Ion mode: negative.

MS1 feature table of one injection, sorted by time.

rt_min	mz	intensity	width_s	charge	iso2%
6.48	157.935	4.1e0	10	-	-
6.48	192.929	4.1e0	10	-	-
6.50	299.794	9.1e0	10	-	-
6.51	186.894	8.1e0	17	-	-
6.53	300.785	8.1e0	7	-	-
6.53	257.829	6.1e0	6	-	-
6.55	307.794	1.5e1	23	-	-
6.56	100.933	1.3e1	9	-	-
6.56	189.896	7.2e0	12	-	-
6.58	420.786	5.1e0	8	-	-
6.58	227.831	4.1e0	10	-	-
6.61	220.829	1.4e1	14	-	-
6.61	179.110	1.1e1	5	-	-
6.61	117.928	7.4e0	11	-	-
6.65	401.808	8.1e0	14	-	-
6.65	240.870	7.1e0	7	-	-
6.65	447.709	5.1e0	11	-	-
6.67	270.866	1.4e1	11	-	-
6.67	174.866	1.4e1	6	-	-
6.67	184.897	8.1e0	9	-	-
6.67	298.799	6.1e0	7	-	-
6.68	220.836	9.1e0	14	-	-
6.68	229.818	7.1e0	7	-	-
6.68	525.719	4.1e0	8	-	-
6.72	363.725	6.1e0	8	-	-
6.72	221.824	5.0e0	5	-	-
6.73	192.893	8.1e0	15	-	-
6.73	627.681	5.1e0	6	-	-
6.78	457.793	7.1e0	11	-	-
6.78	247.936	6.1e0	6	-	-
6.78	233.821	6.1e0	15	-	-
6.80	117.932	1.0e1	16	-	-
6.82	183.021	7.1e0	7	-	-
6.82	234.867	6.1e0	5	-	-
6.82	408.711	4.1e0	8	-	-
6.84	100.931	1.3e1	8	-	-
6.84	117.928	8.1e0	4	-	-
6.84	184.889	7.1e0	8	-	-
6.85	216.825	8.1e0	9	-	-
6.87	219.835	1.2e1	5	-	-
